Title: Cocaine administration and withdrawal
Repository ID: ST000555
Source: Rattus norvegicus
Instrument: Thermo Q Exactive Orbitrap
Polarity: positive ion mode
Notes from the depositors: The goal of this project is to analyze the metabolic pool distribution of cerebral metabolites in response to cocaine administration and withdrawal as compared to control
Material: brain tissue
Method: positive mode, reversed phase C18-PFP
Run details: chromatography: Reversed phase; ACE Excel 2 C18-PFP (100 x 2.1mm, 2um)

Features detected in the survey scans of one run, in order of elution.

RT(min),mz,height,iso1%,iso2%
2.09,551.2,2.8e4,47,-
2.10,261.1,3.5e4,-,-
2.10,551.0,3.1e4,42,-
2.11,509.7,8.7e4,31,-
2.11,152.2,5.0e4,-,-
2.11,591.1,4.3e4,-,-
2.11,624.9,7.9e4,-,-
2.11,679.2,3.5e4,-,-
2.11,129.2,3.3e4,-,-
2.11,645.5,3.2e4,-,-
2.12,238.2,1.2e5,-,-
2.12,389.1,9.8e4,24,-
2.12,237.2,5.6e4,-,-
2.12,475.2,3.1e4,31,-
2.13,527.6,4.0e4,-,-
2.13,471.5,3.6e4,-,-
2.13,257.0,5.7e4,-,-
2.13,306.3,3.4e4,22,-
2.13,528.5,3.0e4,-,-
2.14,240.2,8.5e4,22,-
2.14,254.9,7.4e4,-,-
2.14,295.1,6.3e4,-,-
2.14,367.3,4.8e4,-,-
2.14,519.8,4.1e4,37,16
2.14,550.4,2.9e4,-,-
2.15,180.2,8.7e4,-,-
2.15,423.6,5.2e4,-,-
2.15,280.0,3.6e4,-,-
2.15,423.2,4.0e4,40,16
2.15,393.2,2.9e4,39,-
2.16,316.1,1.0e5,21,-
2.18,530.1,2.8e4,-,-
2.18,499.1,1.2e5,39,-
2.19,416.1,9.9e4,27,-
2.20,300.4,1.0e5,-,-
2.20,655.1,6.2e4,-,-
2.20,301.3,5.6e4,-,-
2.20,304.2,4.0e4,-,-
2.20,491.8,3.1e4,-,-
2.20,436.0,7.3e4,19,-
2.20,743.4,5.5e4,-,-
2.20,82.9,4.6e4,-,-
2.21,192.2,6.8e4,-,-
2.21,193.2,4.3e4,-,-
2.21,377.2,4.1e4,-,-
2.21,378.0,3.9e4,-,-
2.21,836.5,3.9e4,-,-
2.21,375.8,3.8e4,-,-
2.22,403.0,3.9e4,-,-
2.22,706.9,1.2e5,17,-
2.22,413.1,1.1e5,-,-
2.22,354.2,5.4e4,24,-
2.22,431.9,5.0e4,-,-
2.23,471.8,1.3e5,-,-
2.23,707.4,6.3e4,18,-
2.23,397.8,6.0e4,-,-
2.23,918.7,4.2e4,-,-
2.23,807.7,3.0e4,50,-
2.23,281.1,1.0e5,21,-
2.23,431.0,7.7e4,-,-
2.23,264.9,7.2e4,-,-
2.23,223.2,6.0e4,-,-
2.23,117.2,5.4e4,-,-
2.23,443.1,5.1e4,-,-
2.23,372.6,4.9e4,24,-
2.23,348.9,4.0e4,-,-
2.23,335.8,3.3e4,-,-
2.23,338.9,2.9e4,-,-
2.25,239.2,6.9e4,-,-
2.25,261.2,5.9e4,-,-
2.25,350.8,4.5e4,-,-
2.25,164.1,7.5e4,-,-
2.25,456.4,7.2e4,-,-
2.25,147.1,7.1e4,-,-
2.26,457.4,9.8e4,-,-
2.27,295.1,4.3e4,-,-
2.27,463.0,3.1e4,39,-
2.28,494.9,7.2e4,-,-
2.28,174.1,3.3e4,-,-
2.28,162.1,3.4e4,-,-
2.28,465.2,3.1e4,-,-
2.29,180.2,8.1e4,-,-
2.29,611.9,6.0e4,-,-
2.30,301.3,1.1e5,29,-
2.30,650.5,5.3e4,36,-
2.30,867.2,4.4e4,-,-
2.30,477.2,3.0e4,-,-
2.30,764.5,5.2e4,26,-
2.30,165.0,3.0e4,-,-
2.31,482.0,1.2e5,-,-
2.31,150.1,4.6e4,-,-
2.32,448.2,3.4e4,-,-
2.32,123.2,3.0e4,-,-
2.32,253.2,2.9e4,-,-
2.33,300.3,7.3e4,-,-
2.33,582.2,4.6e4,46,-
2.33,95.2,3.7e4,-,-
2.34,177.0,2.8e4,-,-
2.35,222.2,3.9e4,-,-
2.35,364.1,3.8e4,22,-
